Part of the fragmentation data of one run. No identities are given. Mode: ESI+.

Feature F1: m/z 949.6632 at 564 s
Peak,Product m/z,I(rel)
1,101.0962,0.22
2,117.0905,0.43
3,175.1333,0.52
4,186.1251,0.15
5,215.1481,0.33
6,233.1736,0.24
7,244.1646,0.29
8,273.1864,0.51
9,302.2072,0.28
10,945.6395,0.88
11,946.1419,1.00
12,946.6469,0.51
13,947.1515,0.23
14,947.6550,0.19

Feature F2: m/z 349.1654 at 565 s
Peak,Product m/z,I(rel)
1,153.0880,0.41
2,203.0501,0.61
3,206.0757,0.32
4,282.8888,0.29
5,315.1587,0.36
6,347.1749,1.00
7,347.2166,0.48

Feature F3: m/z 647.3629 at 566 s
Peak,Product m/z,I(rel)
1,118.0922,0.20
2,227.0936,0.19
3,233.1759,0.20
4,389.2485,0.25
5,438.2955,0.24
6,496.9625,0.19
7,637.5755,0.22
8,643.6297,0.23
9,644.4627,0.28
10,645.0769,0.24
11,645.3775,0.23
12,645.4884,0.39
13,645.5560,0.21
14,647.3655,1.00

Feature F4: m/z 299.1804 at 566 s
Peak,Product m/z,I(rel)
1,89.0603,0.05
2,99.0449,0.07
3,151.1088,0.08
4,170.0586,0.05
5,211.0500,0.05
6,241.1534,0.14
7,253.1738,0.05
8,261.8859,0.07
9,297.1459,0.06
10,297.2748,0.05
11,299.1793,1.00

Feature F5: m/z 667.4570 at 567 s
Peak,Product m/z,I(rel)
1,81.0285,0.43
2,153.0555,0.28
3,157.0985,0.45
4,215.1723,0.34
5,281.1918,0.37
6,302.2112,0.28
7,317.1924,0.31
8,324.2487,0.36
9,435.2723,0.41
10,445.3057,0.33
11,615.7034,0.29
12,664.4605,0.76
13,665.3336,0.33
14,665.9563,1.00

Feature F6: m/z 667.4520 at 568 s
Peak,Product m/z,I(rel)
1,177.1124,0.18
2,185.1139,0.08
3,194.9155,0.09
4,215.1411,0.08
5,260.1791,0.10
6,284.8224,0.11
7,313.2076,0.11
8,331.2136,0.09
9,357.2274,0.08
10,389.0458,0.12
11,438.3020,0.08
12,629.5120,0.09
13,664.4598,0.09
14,667.4536,1.00

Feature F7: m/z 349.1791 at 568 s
Peak,Product m/z,I(rel)
1,151.1123,0.04
2,154.9330,0.03
3,163.0830,0.03
4,181.0826,0.04
5,183.0991,0.03
6,207.0892,0.03
7,304.1457,0.06
8,305.1726,0.02
9,347.1816,0.08
10,349.1830,1.00

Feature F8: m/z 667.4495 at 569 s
Peak,Product m/z,I(rel)
1,117.0931,0.15
2,255.1248,0.12
3,301.2035,0.12
4,302.7118,0.13
5,337.1669,0.11
6,362.9795,0.13
7,373.2487,0.15
8,439.2163,0.11
9,664.3806,0.14
10,664.4644,0.15
11,665.2815,0.14
12,665.4447,0.23
13,665.4868,0.20
14,667.4540,1.00

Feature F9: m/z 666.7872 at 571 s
Peak,Product m/z,I(rel)
1,82.9457,0.67
2,281.1391,0.62
3,313.1765,0.82
4,324.8825,0.69
5,374.2716,0.62
6,382.9141,0.78
7,481.3656,0.91
8,505.3137,0.78
9,555.2985,0.80
10,559.4933,0.89
11,583.9091,1.00
12,603.4504,0.69
13,641.5772,0.76
14,664.4307,0.69

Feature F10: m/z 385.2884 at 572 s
Peak,Product m/z,I(rel)
1,101.0699,0.04
2,111.1231,0.07
3,155.0666,0.07
4,165.1271,0.10
5,197.0751,0.07
6,205.1217,0.05
7,237.0726,0.05
8,289.0477,0.04
9,295.1617,0.05
10,365.3192,0.06
11,383.2654,0.09
12,383.3134,0.14
13,383.4070,0.05
14,385.2921,1.00

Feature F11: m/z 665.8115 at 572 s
Peak,Product m/z,I(rel)
1,160.1213,0.83
2,205.0765,0.69
3,214.1413,0.79
4,228.8145,0.71
5,251.1009,0.86
6,328.0820,0.74
7,371.2443,0.76
8,495.2635,0.88
9,525.3717,0.83
10,555.3672,0.67
11,584.3813,0.67
12,612.9113,1.00
13,652.6928,0.76
14,663.4144,0.90

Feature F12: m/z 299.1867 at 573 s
Peak,Product m/z,I(rel)
1,89.0593,0.14
2,111.0452,0.06
3,129.9901,0.10
4,134.0945,0.05
5,145.1027,0.07
6,209.0791,0.07
7,241.1085,0.08
8,259.0275,0.06
9,279.2265,0.07
10,297.2474,0.06
11,299.1823,1.00

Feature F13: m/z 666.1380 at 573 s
Peak,Product m/z,I(rel)
1,117.0897,1.00
2,167.1078,0.58
3,190.8992,0.51
4,213.1042,0.89
5,273.1841,0.58
6,331.7314,0.82
7,551.3250,0.95
8,554.3619,0.84
9,621.4185,0.65
10,627.0690,0.53
11,660.0944,0.55
12,662.2601,0.64
13,664.4582,0.78
14,666.1357,0.80

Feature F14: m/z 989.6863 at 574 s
Peak,Product m/z,I(rel)
1,175.1268,0.06
2,219.1680,0.07
3,242.8407,0.05
4,278.2206,0.05
5,442.9549,0.05
6,449.3079,0.05
7,476.8418,0.07
8,505.3543,0.06
9,603.4214,0.05
10,822.2248,0.05
11,938.9847,0.11
12,967.6725,0.06
13,987.2781,0.06
14,989.6851,1.00

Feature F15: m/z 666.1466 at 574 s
Peak,Product m/z,I(rel)
1,89.0597,0.35
2,173.0751,0.44
3,222.1295,0.51
4,305.8617,0.36
5,420.1820,0.41
6,445.2684,0.36
7,495.2852,0.38
8,496.2700,1.00
9,554.3645,0.46
10,607.3757,0.51
11,628.2005,0.41
12,663.4650,0.72
13,663.9328,0.40
14,664.4622,0.41

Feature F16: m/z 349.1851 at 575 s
Peak,Product m/z,I(rel)
1,107.0847,0.03
2,138.9938,0.04
3,160.1155,0.04
4,163.9110,0.05
5,188.1075,0.04
6,215.1805,0.05
7,273.1451,0.04
8,279.1366,0.03
9,308.8629,0.05
10,320.0188,0.06
11,333.1954,0.03
12,347.1650,0.09
13,347.2318,0.03
14,349.1855,1.00

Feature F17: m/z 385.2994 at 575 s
Peak,Product m/z,I(rel)
1,90.9768,0.35
2,123.0388,0.29
3,129.0548,0.24
4,162.0615,0.24
5,169.0781,0.32
6,207.0101,0.26
7,297.1051,0.24
8,303.0721,0.32
9,338.3426,0.28
10,379.4291,0.26
11,383.0147,0.33
12,383.2744,1.00

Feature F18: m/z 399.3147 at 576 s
Peak,Product m/z,I(rel)
1,115.9642,0.30
2,118.0842,0.34
3,167.0111,0.34
4,190.8944,0.26
5,227.1265,0.32
6,231.0964,0.27
7,239.1008,0.32
8,278.9438,0.34
9,351.9584,0.27
10,379.0005,0.32
11,380.3222,0.34
12,397.2234,0.34
13,397.2787,0.47
14,397.3294,1.00

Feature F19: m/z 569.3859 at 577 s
Peak,Product m/z,I(rel)
1,81.0318,0.11
2,85.1077,0.07
3,160.9789,0.10
4,264.2715,0.07
5,282.2788,0.07
6,283.2769,0.07
7,296.2878,0.07
8,324.9706,0.08
9,566.4198,0.08
10,566.4701,0.09
11,566.5750,0.09
12,566.9061,0.07
13,566.9913,0.09
14,569.3816,1.00

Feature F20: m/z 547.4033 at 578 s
Peak,Product m/z,I(rel)
1,113.1339,0.14
2,139.1136,0.10
3,173.0317,0.13
4,190.9075,0.12
5,193.0153,0.64
6,290.1465,0.13
7,305.1426,1.00
8,323.1273,0.12
9,323.1525,0.29
10,380.2221,0.12
11,464.3449,0.10
12,544.3983,0.14
13,545.3526,0.14
14,545.4034,0.25

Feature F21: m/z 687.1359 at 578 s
Peak,Product m/z,I(rel)
1,123.0962,0.11
2,203.0923,0.16
3,233.1768,0.12
4,273.1871,0.11
5,345.2249,0.13
6,357.1434,0.11
7,398.2688,0.11
8,403.2438,0.12
9,569.3744,0.12
10,682.9921,0.11
11,683.9897,0.25
12,685.4478,0.27
13,685.5717,0.14
14,687.1375,1.00

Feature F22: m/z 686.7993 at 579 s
Peak,Product m/z,I(rel)
1,99.0816,0.10
2,117.1000,0.10
3,135.0041,0.09
4,193.1915,0.09
5,258.1652,0.15
6,273.7477,0.09
7,277.1516,0.10
8,438.2882,0.12
9,501.1031,0.10
10,609.3933,0.10
11,634.4562,0.12
12,683.4858,0.17
13,684.4799,0.10
14,686.8046,1.00

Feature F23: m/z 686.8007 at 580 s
Peak,Product m/z,I(rel)
1,117.0899,0.12
2,157.1236,0.12
3,253.8394,0.09
4,263.1341,0.08
5,389.2408,0.08
6,401.2196,0.08
7,679.4547,0.08
8,679.6017,0.09
9,681.8669,0.08
10,683.4783,0.11
11,684.1360,0.08
12,684.4752,0.18
13,685.1529,0.19
14,686.7950,1.00

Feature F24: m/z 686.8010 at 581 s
Peak,Product m/z,I(rel)
1,157.1045,0.08
2,159.0104,0.06
3,173.0766,0.06
4,236.1388,0.07
5,247.1562,0.07
6,302.2067,0.06
7,319.2299,0.06
8,350.7194,0.06
9,403.2550,0.07
10,409.2835,0.10
11,429.2894,0.06
12,683.5341,0.07
13,685.1368,0.07
14,686.7975,1.00

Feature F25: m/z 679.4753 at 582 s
Peak,Product m/z,I(rel)
1,115.0701,0.11
2,175.1326,0.10
3,215.1537,0.14
4,233.1713,0.09
5,247.1572,0.15
6,248.1675,0.13
7,305.1985,0.15
8,322.6926,0.10
9,466.8124,0.10
10,583.8941,0.10
11,676.7829,0.57
12,677.1196,1.00
13,677.4565,0.61
14,677.7838,0.26

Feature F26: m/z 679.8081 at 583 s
Peak,Product m/z,I(rel)
1,115.0747,0.27
2,207.1419,0.18
3,214.1423,0.17
4,228.8161,0.18
5,247.8286,0.21
6,267.1749,0.25
7,267.1977,0.19
8,273.1844,0.24
9,285.8477,0.18
10,676.4930,0.25
11,676.7880,1.00
12,676.9957,0.20
13,677.1205,0.95
14,677.4673,0.73

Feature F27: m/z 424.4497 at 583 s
Peak,Product m/z,I(rel)
1,90.9783,0.09
2,95.0830,0.04
3,167.1069,0.04
4,211.8714,0.03
5,257.1705,0.04
6,284.2964,0.04
7,294.0874,0.04
8,312.1626,0.04
9,341.1991,0.05
10,365.0158,0.03
11,382.8346,0.04
12,403.3380,0.05
13,422.2524,0.06
14,424.4505,1.00

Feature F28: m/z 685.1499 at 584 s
Peak,Product m/z,I(rel)
1,206.1339,0.54
2,211.0891,0.72
3,215.1614,0.69
4,247.8290,0.53
5,389.2554,0.53
6,549.3784,0.57
7,551.3748,0.62
8,563.7635,0.56
9,681.4616,1.00
10,681.9664,0.68
11,682.4022,0.57
12,682.4524,0.68
13,683.4824,0.71
14,683.5392,0.66

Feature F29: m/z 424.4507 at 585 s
Peak,Product m/z,I(rel)
1,81.0681,0.04
2,120.9929,0.05
3,133.1022,0.07
4,146.9989,0.05
5,172.1678,0.05
6,203.1242,0.04
7,235.0328,0.05
8,242.2677,0.06
9,242.3026,0.06
10,371.1618,0.05
11,375.9897,0.05
12,382.9984,0.04
13,395.1019,0.05
14,424.4523,1.00

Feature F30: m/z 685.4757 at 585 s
Peak,Product m/z,I(rel)
1,99.0830,1.00
2,175.1356,0.41
3,264.1724,0.45
4,286.8647,0.47
5,403.2456,0.53
6,409.7764,0.51
7,443.2475,0.46
8,518.0343,0.45
9,554.8876,0.45
10,582.8864,0.41
11,641.4767,0.47
12,682.4631,0.65
13,682.5016,0.45
14,683.5247,0.51

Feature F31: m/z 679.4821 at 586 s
Peak,Product m/z,I(rel)
1,215.1441,0.18
2,247.8342,0.16
3,248.1659,0.23
4,273.1771,0.19
5,286.8598,0.18
6,330.2172,0.16
7,447.2907,0.16
8,496.8393,0.19
9,675.9918,0.25
10,676.7874,0.78
11,677.1177,1.00
12,677.1729,0.29
13,677.4586,0.98
14,677.7793,0.49

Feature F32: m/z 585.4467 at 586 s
Peak,Product m/z,I(rel)
1,80.9490,0.11
2,162.9015,0.08
3,173.0779,0.06
4,192.9878,0.07
5,217.1280,0.07
6,226.1127,0.06
7,270.1560,0.06
8,405.0693,0.06
9,416.7703,0.11
10,516.0130,0.08
11,558.0120,0.14
12,583.3694,0.15
13,583.4449,0.12
14,585.4505,1.00

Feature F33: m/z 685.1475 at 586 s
Peak,Product m/z,I(rel)
1,176.1353,0.53
2,186.1251,1.00
3,268.1825,0.55
4,305.8613,0.55
5,434.9637,0.84
6,624.7981,0.55
7,642.3555,0.55
8,647.0016,0.62
9,681.4702,0.77
10,681.7755,0.89
11,682.1133,0.81
12,682.9637,0.58
13,683.4874,0.81
14,683.5428,0.95

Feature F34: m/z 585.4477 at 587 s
Peak,Product m/z,I(rel)
1,82.9473,0.05
2,87.0447,0.03
3,147.0710,0.03
4,173.0752,0.05
5,223.1031,0.03
6,238.1556,0.04
7,248.8496,0.03
8,258.8932,0.03
9,328.2310,0.03
10,478.2980,0.03
11,529.4024,0.03
12,531.3819,0.05
13,583.5318,0.04
14,585.4485,1.00

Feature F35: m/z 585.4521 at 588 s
Peak,Product m/z,I(rel)
1,83.0874,0.02
2,118.9718,0.02
3,123.0324,0.02
4,174.1238,0.02
5,198.9927,0.02
6,267.9643,0.02
7,277.1086,0.03
8,323.1560,0.02
9,347.1805,0.02
10,529.3943,0.03
11,582.3483,0.02
12,583.3008,0.03
13,583.4011,0.02
14,585.4494,1.00

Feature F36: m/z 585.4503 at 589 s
Peak,Product m/z,I(rel)
1,80.9489,0.05
2,111.1184,0.03
3,248.8575,0.06
4,252.0971,0.02
5,301.0038,0.02
6,338.8705,0.03
7,373.2194,0.03
8,499.0236,0.02
9,529.3945,0.05
10,558.0081,0.04
11,582.4431,0.03
12,583.2711,0.03
13,583.3917,0.02
14,585.4477,1.00

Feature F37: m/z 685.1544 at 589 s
Peak,Product m/z,I(rel)
1,117.0867,1.00
2,217.1044,0.72
3,325.2127,0.68
4,375.0398,0.70
5,569.0991,0.77
6,582.3885,0.79
7,583.4185,0.81
8,585.7701,0.85
9,603.7866,0.87
10,679.4580,0.79
11,681.7273,0.87
12,682.7883,0.74
13,683.1362,0.72
14,683.4913,0.77

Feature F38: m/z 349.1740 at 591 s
Peak,Product m/z,I(rel)
1,82.9446,0.55
2,99.0938,0.40
3,123.0382,0.38
4,131.0052,0.56
5,164.9838,0.44
6,179.0694,0.84
7,216.1095,0.36
8,239.1270,0.31
9,254.1901,0.44
10,275.0948,0.35
11,303.0451,0.36
12,307.9374,0.35
13,347.1093,0.36
14,347.1713,1.00

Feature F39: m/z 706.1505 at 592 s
Peak,Product m/z,I(rel)
1,117.0914,0.12
2,175.1328,0.08
3,203.0540,0.16
4,307.6989,0.08
5,322.2207,0.09
6,545.3736,0.09
7,687.1433,0.18
8,687.4665,0.12
9,697.6061,0.08
10,702.3616,0.10
11,703.0732,0.08
12,703.7581,0.10
13,704.5000,0.11
14,706.1509,1.00

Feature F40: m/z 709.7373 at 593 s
Peak,Product m/z,I(rel)
1,117.0932,0.12
2,203.0502,0.10
3,249.0613,0.11
4,582.4982,0.08
5,603.7418,0.08
6,672.9120,0.09
7,683.0536,0.08
8,686.7939,0.19
9,705.8166,0.16
10,706.1492,1.00
11,706.4821,0.71
12,706.8135,0.48
13,707.1522,0.27
14,709.7347,0.14

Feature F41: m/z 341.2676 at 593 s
Peak,Product m/z,I(rel)
1,123.0410,0.05
2,133.0871,0.12
3,135.0032,0.17
4,137.0611,0.06
5,164.1491,0.08
6,172.0678,0.11
7,247.1154,0.06
8,252.0640,0.05
9,259.0389,0.07
10,261.1815,0.06
11,324.1823,0.08
12,339.2462,0.12
13,339.3437,0.07
14,341.2653,1.00

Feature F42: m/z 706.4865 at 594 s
Peak,Product m/z,I(rel)
1,117.0899,0.08
2,175.1350,0.10
3,186.1251,0.09
4,247.8303,0.13
5,253.8424,0.07
6,344.9057,0.08
7,383.2589,0.07
8,467.3084,0.09
9,487.3168,0.09
10,611.9146,0.07
11,612.9205,0.10
12,687.4838,0.10
13,704.5176,0.08
14,706.4846,1.00

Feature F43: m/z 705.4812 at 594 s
Peak,Product m/z,I(rel)
1,190.8879,0.08
2,204.1474,0.07
3,286.1800,0.09
4,377.2364,0.09
5,380.2455,0.11
6,389.2625,0.07
7,389.8055,0.07
8,583.9114,0.08
9,640.4446,0.07
10,667.8063,0.07
11,670.9489,0.07
12,679.5046,0.08
13,703.3534,0.07
14,705.4760,1.00

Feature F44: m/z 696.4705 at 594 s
Peak,Product m/z,I(rel)
1,195.1484,0.09
2,247.8294,0.10
3,282.1925,0.09
4,291.2077,0.11
5,370.9640,0.09
6,388.2207,0.09
7,438.2808,0.10
8,604.4112,0.09
9,611.3882,0.10
10,628.0394,0.09
11,652.5276,0.09
12,693.4894,0.10
13,694.4797,0.27
14,696.4666,1.00

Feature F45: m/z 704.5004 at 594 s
Peak,Product m/z,I(rel)
1,175.1295,0.51
2,266.8344,0.48
3,345.2354,0.43
4,359.2400,0.52
5,409.7486,0.46
6,445.2864,0.54
7,466.7198,0.49
8,496.3448,0.52
9,555.3945,0.58
10,563.3807,1.00
11,640.9006,0.51
12,641.4360,0.49
13,664.4156,0.42
14,701.5646,0.70

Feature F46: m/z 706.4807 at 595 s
Peak,Product m/z,I(rel)
1,247.8443,0.05
2,273.1847,0.05
3,286.8559,0.04
4,311.1446,0.04
5,336.9920,0.04
6,351.2339,0.08
7,365.7401,0.04
8,512.6811,0.07
9,691.5266,0.04
10,703.5381,0.05
11,704.1680,0.08
12,704.4586,0.04
13,704.7439,0.04
14,706.4849,1.00

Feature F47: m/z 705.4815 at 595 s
Peak,Product m/z,I(rel)
1,228.8175,0.11
2,229.1321,0.13
3,239.1229,0.12
4,307.6953,0.11
5,341.3081,0.16
6,454.9636,0.11
7,459.2714,0.11
8,543.8928,0.11
9,554.4008,0.17
10,612.4188,0.13
11,628.1502,0.14
12,641.3622,0.14
13,683.9480,0.13
14,705.4761,1.00

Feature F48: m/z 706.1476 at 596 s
Peak,Product m/z,I(rel)
1,99.0781,0.06
2,185.1189,0.04
3,205.0838,0.03
4,247.8280,0.05
5,267.1789,0.05
6,360.7554,0.04
7,400.2947,0.05
8,523.3970,0.03
9,545.3533,0.03
10,671.0325,0.03
11,684.0791,0.04
12,703.1473,0.04
13,704.5026,0.05
14,706.1470,1.00

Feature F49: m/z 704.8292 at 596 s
Peak,Product m/z,I(rel)
1,195.8075,0.91
2,209.1172,0.62
3,211.0291,0.66
4,259.0507,0.87
5,273.1895,0.96
6,275.1604,0.64
7,286.8603,0.92
8,351.9862,0.81
9,507.0098,1.00
10,532.3693,0.66
11,563.4099,0.60
12,683.4514,0.64
13,689.0557,0.68
14,701.4885,0.70

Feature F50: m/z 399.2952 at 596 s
Peak,Product m/z,I(rel)
1,115.9623,1.00
2,133.9713,0.92
3,148.9719,0.39
4,151.9602,0.39
5,154.9679,0.42
6,183.9554,0.45
7,210.9236,0.41
8,247.9375,0.62
9,253.8254,0.50
10,316.2615,0.44
11,329.1075,0.39
12,377.9962,0.73
13,397.2780,0.48
14,397.3280,0.73

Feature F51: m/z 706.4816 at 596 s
Peak,Product m/z,I(rel)
1,190.9026,0.05
2,233.1798,0.06
3,247.8302,0.07
4,267.1761,0.05
5,302.2204,0.06
6,306.2073,0.05
7,307.9497,0.04
8,458.8056,0.05
9,496.8489,0.04
10,686.7942,0.04
11,703.3608,0.04
12,704.5135,0.06
13,704.8069,0.08
14,706.4828,1.00

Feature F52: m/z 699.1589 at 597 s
Peak,Product m/z,I(rel)
1,215.1513,0.13
2,265.1797,0.12
3,267.1725,0.13
4,287.1939,0.16
5,293.1926,0.17
6,466.3103,0.17
7,526.8887,0.13
8,695.7142,0.15
9,696.1272,0.22
10,696.4122,0.19
11,696.4638,1.00
12,696.7975,0.72
13,696.9933,0.14
14,697.1492,0.21

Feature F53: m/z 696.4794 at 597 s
Peak,Product m/z,I(rel)
1,101.0938,0.11
2,189.0499,0.12
3,190.9002,0.31
4,215.1443,0.16
5,247.8297,0.20
6,267.8356,0.12
7,380.2440,0.11
8,408.2583,0.22
9,467.3209,0.15
10,496.3344,0.13
11,663.3539,0.11
12,693.4780,0.26
13,694.4751,0.14
14,696.4696,1.00

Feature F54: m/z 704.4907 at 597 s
Peak,Product m/z,I(rel)
1,75.0468,0.65
2,186.1177,0.67
3,293.2119,0.67
4,416.3100,0.71
5,465.0446,0.73
6,505.3483,0.71
7,513.0127,0.77
8,567.3671,0.77
9,584.0762,0.90
10,603.9007,0.67
11,614.3901,0.77
12,621.4072,0.75
13,649.7156,1.00
14,704.4955,0.71

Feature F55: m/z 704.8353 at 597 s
Peak,Product m/z,I(rel)
1,123.0409,0.52
2,150.9952,0.52
3,203.0560,0.49
4,215.1425,1.00
5,235.1584,0.54
6,261.1255,0.62
7,267.1817,0.62
8,409.2708,0.66
9,438.2838,0.69
10,467.8058,0.57
11,620.0571,0.56
12,689.9587,0.57
13,699.4729,0.54
14,702.4744,0.72

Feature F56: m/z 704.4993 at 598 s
Peak,Product m/z,I(rel)
1,227.8179,0.53
2,229.1656,0.44
3,244.1588,0.45
4,248.1696,0.48
5,267.1743,0.88
6,308.2068,0.44
7,376.2249,0.64
8,380.2339,0.48
9,474.3135,1.00
10,496.8264,0.73
11,563.3735,0.93
12,687.1353,0.47
13,701.8155,0.44
14,702.4895,0.58

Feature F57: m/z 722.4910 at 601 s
Peak,Product m/z,I(rel)
1,249.9248,0.05
2,336.2115,0.04
3,370.2482,0.05
4,439.2211,0.06
5,495.2681,0.07
6,607.3969,0.10
7,608.3908,0.04
8,663.4567,0.16
9,664.4561,0.05
10,685.3284,0.04
11,685.4313,1.00
12,686.4404,0.31
13,713.7987,0.04
14,719.5192,0.04

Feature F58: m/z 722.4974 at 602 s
Peak,Product m/z,I(rel)
1,383.1426,0.05
2,439.2004,0.06
3,440.2008,0.04
4,495.2665,0.16
5,496.2668,0.05
6,551.3342,0.07
7,608.3927,0.05
8,663.4521,0.22
9,664.4567,0.08
10,665.4796,0.04
11,685.3493,0.03
12,685.4392,1.00
13,686.4363,0.25
14,719.4939,0.03

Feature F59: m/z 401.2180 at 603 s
Peak,Product m/z,I(rel)
1,87.0298,0.09
2,115.9672,0.10
3,116.9728,0.15
4,117.9726,0.08
5,128.9440,0.07
6,135.9621,0.09
7,246.9146,0.07
8,282.1968,0.10
9,325.1481,0.08
10,352.6785,0.29
11,353.6844,0.12
12,382.4169,0.07
13,392.7304,0.10
14,399.3082,1.00

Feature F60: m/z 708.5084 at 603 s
Peak,Product m/z,I(rel)
1,383.1460,0.06
2,439.2074,0.07
3,495.2614,0.06
4,551.3250,0.07
5,607.3911,0.05
6,608.3994,0.04
7,663.4681,0.07
8,705.4810,0.06
9,705.8124,0.06
10,706.1484,0.78
11,706.4120,0.03
12,706.4844,1.00
13,706.8184,0.79
14,708.5059,0.04

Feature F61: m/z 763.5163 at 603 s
Peak,Product m/z,I(rel)
1,101.0704,1.00
2,102.0731,0.10
3,102.1294,0.05
4,216.9220,0.05
5,326.9718,0.07
6,571.9218,0.08
7,699.5065,0.06
8,705.5547,0.05
9,705.8000,0.06
10,706.4831,0.12
11,706.8064,0.07
12,744.9005,0.06
13,760.5830,0.12
14,763.5182,0.07

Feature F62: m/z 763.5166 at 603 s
Peak,Product m/z,I(rel)
1,101.0709,1.00
2,102.0729,0.13
3,157.1222,0.04
4,244.1713,0.04
5,310.1913,0.04
6,705.8065,0.07
7,706.1614,0.09
8,706.4720,0.16
9,706.8258,0.09
10,707.8391,0.05
11,753.0189,0.05
12,761.5530,0.05
13,761.8941,0.06
14,763.5208,0.12

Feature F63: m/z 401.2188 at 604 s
Peak,Product m/z,I(rel)
1,80.0288,0.09
2,126.9661,0.12
3,147.1153,0.16
4,262.0507,0.13
5,278.0813,0.17
6,308.8884,0.13
7,344.6564,0.11
8,352.6755,0.24
9,352.7181,0.14
10,353.1837,0.31
11,353.6820,0.37
12,390.7073,0.12
13,399.2162,0.09
14,399.3042,1.00

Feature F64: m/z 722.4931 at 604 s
Peak,Product m/z,I(rel)
1,308.1152,0.02
2,327.0829,0.04
3,439.2053,0.06
4,495.2715,0.08
5,496.2732,0.06
6,551.3290,0.13
7,552.3287,0.04
8,607.3986,0.05
9,608.3905,0.03
10,663.4554,0.26
11,664.4515,0.09
12,685.4355,1.00
13,686.4379,0.31
14,687.4648,0.03

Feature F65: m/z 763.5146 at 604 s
Peak,Product m/z,I(rel)
1,80.9470,0.07
2,100.0946,0.06
3,101.0704,1.00
4,242.1573,0.08
5,360.9846,0.08
6,383.1347,0.09
7,437.7846,0.07
8,546.3844,0.08
9,551.3261,0.10
10,621.4250,0.09
11,671.4631,0.07
12,706.8121,0.27
13,707.4695,0.07
14,759.9787,0.08

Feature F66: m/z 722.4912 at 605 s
Peak,Product m/z,I(rel)
1,327.0796,0.02
2,409.2715,0.02
3,439.2064,0.06
4,440.2136,0.02
5,495.2685,0.08
6,551.3298,0.05
7,552.3358,0.03
8,607.3994,0.06
9,612.4140,0.02
10,663.4553,0.11
11,664.4478,0.06
12,685.4353,1.00
13,686.4406,0.32
14,687.4478,0.04

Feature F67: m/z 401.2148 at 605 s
Peak,Product m/z,I(rel)
1,115.9638,0.12
2,116.9727,0.06
3,133.9748,0.09
4,135.9703,0.06
5,191.1485,0.09
6,272.1047,0.07
7,352.6753,0.58
8,353.1790,0.07
9,353.6784,0.15
10,367.9969,0.08
11,383.2394,0.06
12,389.7063,0.08
13,390.2032,0.08
14,399.3084,1.00

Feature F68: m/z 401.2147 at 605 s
Peak,Product m/z,I(rel)
1,115.9631,0.06
2,117.9579,0.09
3,133.9769,0.07
4,278.0960,0.08
5,352.6790,0.37
6,353.1771,0.22
7,353.6728,0.14
8,359.9962,0.07
9,360.3771,0.06
10,367.9969,0.07
11,378.0012,0.51
12,378.9956,0.12
13,390.2085,0.07
14,399.3087,1.00

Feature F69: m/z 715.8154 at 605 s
Peak,Product m/z,I(rel)
1,117.0908,0.16
2,173.0788,0.10
3,175.1342,0.14
4,197.1047,0.11
5,267.1731,0.11
6,323.1571,0.13
7,379.2486,0.12
8,467.8116,0.11
9,611.4195,0.11
10,695.4933,0.13
11,711.7871,0.12
12,712.1098,0.16
13,713.2498,0.12
14,715.8116,1.00

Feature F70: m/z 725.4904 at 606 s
Peak,Product m/z,I(rel)
1,439.2063,0.02
2,495.2646,0.06
3,496.2722,0.02
4,551.3286,0.06
5,607.3987,0.04
6,663.4536,0.10
7,664.4548,0.10
8,665.4520,0.03
9,685.4373,1.00
10,686.4407,0.30
11,687.4432,0.07
12,723.7667,0.02
13,723.9865,0.02
14,725.4928,0.09

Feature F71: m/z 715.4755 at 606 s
Peak,Product m/z,I(rel)
1,115.0726,0.11
2,158.1189,0.13
3,175.1331,0.12
4,254.1810,0.12
5,325.2230,0.14
6,325.7048,0.12
7,332.2078,0.10
8,389.2639,0.13
9,488.3250,0.10
10,622.1019,0.10
11,628.7573,0.11
12,712.4998,0.21
13,713.5087,0.10
14,715.4796,1.00

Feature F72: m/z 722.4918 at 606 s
Peak,Product m/z,I(rel)
1,327.0755,0.02
2,384.1407,0.03
3,439.2016,0.06
4,495.2673,0.11
5,551.3306,0.08
6,552.3350,0.05
7,607.3928,0.04
8,663.4582,0.16
9,664.4547,0.07
10,685.4327,1.00
11,686.4387,0.32
12,687.4442,0.04
13,710.2341,0.02
14,719.4987,0.03

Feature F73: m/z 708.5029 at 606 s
Peak,Product m/z,I(rel)
1,228.8194,0.07
2,291.2130,0.03
3,415.9371,0.03
4,495.2731,0.03
5,664.4716,0.04
6,670.9509,0.04
7,699.8980,0.04
8,705.4677,0.05
9,705.8293,0.05
10,706.1461,0.44
11,706.2023,0.13
12,706.4832,1.00
13,706.8160,0.65
14,708.4978,0.05

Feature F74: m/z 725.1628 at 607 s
Peak,Product m/z,I(rel)
1,495.2588,0.04
2,551.3284,0.04
3,663.4573,0.11
4,664.4514,0.03
5,685.4364,1.00
6,686.4402,0.32
7,687.4417,0.08
8,723.2844,0.02
9,723.4803,0.02
10,725.1569,0.11

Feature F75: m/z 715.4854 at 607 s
Peak,Product m/z,I(rel)
1,197.1128,0.31
2,202.9773,0.31
3,264.1765,0.31
4,281.1213,0.44
5,331.2238,0.47
6,380.2498,0.32
7,583.9148,0.35
8,632.4470,0.32
9,666.7699,0.33
10,667.6784,0.34
11,692.5863,0.32
12,711.8181,0.43
13,712.5067,0.50
14,715.4865,1.00

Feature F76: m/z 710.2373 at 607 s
Peak,Product m/z,I(rel)
1,81.0323,0.08
2,117.0904,0.10
3,495.2637,0.10
4,551.3353,0.12
5,607.3889,0.15
6,663.4581,0.28
7,706.1475,0.38
8,706.4869,1.00
9,706.8182,0.87
10,706.9055,0.09
11,707.1457,0.49
12,707.4898,0.24
13,708.5063,0.12
14,710.2371,0.24

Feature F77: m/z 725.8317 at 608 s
Peak,Product m/z,I(rel)
1,325.2288,0.04
2,439.1990,0.04
3,551.3214,0.04
4,607.3904,0.05
5,663.4435,0.06
6,664.4650,0.10
7,685.4362,1.00
8,686.4366,0.61
9,687.4434,0.14
10,723.4911,0.10
11,723.7147,0.05
12,723.9974,0.11
13,724.2415,0.13
14,725.8270,0.43

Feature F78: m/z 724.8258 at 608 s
Peak,Product m/z,I(rel)
1,307.1047,0.04
2,383.1359,0.04
3,439.1984,0.07
4,551.3293,0.07
5,663.4661,0.09
6,685.4370,1.00
7,686.4409,0.44
8,687.4373,0.09
9,706.4849,0.06
10,710.2376,0.03
11,721.2882,0.03
12,721.4741,0.03
13,723.1079,0.03
14,724.8219,0.13

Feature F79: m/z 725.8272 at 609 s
Peak,Product m/z,I(rel)
1,291.2097,0.09
2,551.3203,0.12
3,663.4537,0.08
4,685.4325,1.00
5,685.4910,0.15
6,686.4361,0.66
7,687.4492,0.14
8,706.1438,0.15
9,723.7505,0.11
10,723.8348,0.07
11,723.9880,0.08
12,724.1729,0.07
13,724.2380,0.13
14,725.8292,0.79

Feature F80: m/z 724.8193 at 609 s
Peak,Product m/z,I(rel)
1,248.1564,0.06
2,505.3228,0.06
3,554.4087,0.07
4,607.3862,0.07
5,663.4717,0.06
6,664.4676,0.06
7,685.4373,1.00
8,686.4366,0.33
9,687.4457,0.08
10,703.6403,0.06
11,721.5036,0.06
12,722.8426,0.06
13,723.3134,0.07
14,724.8147,0.40

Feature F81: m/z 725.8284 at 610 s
Peak,Product m/z,I(rel)
1,408.9449,0.08
2,439.1977,0.12
3,659.8978,0.09
4,664.4465,0.08
5,680.8276,0.09
6,685.4402,0.83
7,686.4388,0.41
8,687.4175,0.12
9,720.5704,0.08
10,723.3243,0.08
11,723.5098,0.19
12,724.0069,0.14
13,724.2458,0.41
14,725.8250,1.00

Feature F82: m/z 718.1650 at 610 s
Peak,Product m/z,I(rel)
1,278.9319,0.11
2,293.1803,0.10
3,428.7802,0.10
4,445.2719,0.11
5,496.3310,0.13
6,496.8314,0.12
7,583.3939,0.19
8,673.5188,0.14
9,700.4867,0.12
10,700.9913,0.13
11,715.4786,1.00
12,715.8203,0.59
13,716.1459,0.55
14,716.4949,0.27

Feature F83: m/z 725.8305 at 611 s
Peak,Product m/z,I(rel)
1,173.1181,0.03
2,233.1785,0.05
3,247.1611,0.06
4,639.3722,0.04
5,685.4403,0.40
6,686.3856,0.03
7,686.4438,0.15
8,687.4525,0.03
9,723.4288,0.04
10,723.5029,0.08
11,723.9960,0.14
12,724.1695,0.06
13,724.2456,0.13
14,725.8289,1.00

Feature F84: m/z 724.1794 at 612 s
Peak,Product m/z,I(rel)
1,81.0323,0.39
2,123.0436,0.15
3,186.1162,0.18
4,203.0412,0.15
5,632.5235,0.19
6,677.4496,0.16
7,685.4481,1.00
8,685.6503,0.22
9,686.4285,0.21
10,692.9799,0.19
11,721.4599,0.26
12,721.5131,0.38
13,722.5231,0.27

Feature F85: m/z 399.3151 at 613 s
Peak,Product m/z,I(rel)
1,130.9668,0.36
2,133.9769,0.39
3,135.0000,1.00
4,172.9679,0.47
5,197.0259,0.58
6,214.9434,0.58
7,263.1221,0.42
8,271.0912,0.47
9,277.0952,0.44
10,289.9118,0.37
11,329.0598,0.44
12,377.9945,0.66
13,397.2852,0.64
14,397.3973,0.54

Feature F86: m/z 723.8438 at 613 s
Peak,Product m/z,I(rel)
1,244.1758,0.24
2,302.7113,0.31
3,336.7260,0.42
4,344.8804,0.31
5,663.4476,0.24
6,671.6186,0.24
7,681.6650,0.22
8,685.4279,1.00
9,686.4437,0.82
10,686.9937,0.23
11,709.9905,0.28
12,710.2190,0.25
13,717.9451,0.23
14,721.5007,0.36

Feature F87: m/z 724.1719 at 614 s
Peak,Product m/z,I(rel)
1,215.1455,0.27
2,233.1745,0.31
3,344.9241,0.31
4,481.8194,0.25
5,621.4201,0.45
6,642.4570,0.22
7,663.4472,0.27
8,681.2000,0.25
9,685.4383,1.00
10,686.4158,0.31
11,720.0348,0.34
12,721.4678,0.30
13,721.5121,0.30
14,724.1649,0.22

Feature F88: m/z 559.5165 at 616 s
Peak,Product m/z,I(rel)
1,163.0639,0.08
2,165.0550,0.06
3,173.0767,0.06
4,225.9414,0.06
5,253.1050,0.06
6,254.9837,0.08
7,355.1366,0.06
8,365.1816,0.09
9,412.2034,0.06
10,446.4784,0.08
11,500.3806,0.08
12,556.2868,0.13
13,557.2822,0.08
14,559.5198,1.00

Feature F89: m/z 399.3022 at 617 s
Peak,Product m/z,I(rel)
1,115.9716,0.05
2,116.9624,0.06
3,117.9595,0.07
4,186.9651,0.05
5,209.0784,0.05
6,221.1452,0.05
7,262.9301,0.05
8,267.1317,0.06
9,310.1308,0.06
10,331.1952,0.05
11,388.0018,0.06
12,397.3054,0.17
13,397.4205,0.05
14,399.3072,1.00

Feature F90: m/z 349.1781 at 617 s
Peak,Product m/z,I(rel)
1,90.9784,0.42
2,109.1017,0.30
3,147.0790,0.35
4,149.0918,0.25
5,166.8783,0.23
6,195.0666,0.25
7,199.0342,0.27
8,249.1474,0.27
9,289.1352,0.27
10,292.9377,0.31
11,307.6743,0.49
12,333.2089,0.27
13,347.1694,1.00
14,347.2018,0.60

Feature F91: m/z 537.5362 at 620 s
Peak,Product m/z,I(rel)
1,180.9901,0.05
2,271.2729,0.05
3,281.2925,0.30
4,281.7617,0.05
5,282.2796,0.89
6,283.2853,0.14
7,285.8135,0.05
8,299.3073,0.22
9,300.3091,0.06
10,368.9751,0.05
11,427.9954,0.05
12,489.8093,0.05
13,535.3325,0.05
14,537.5377,1.00
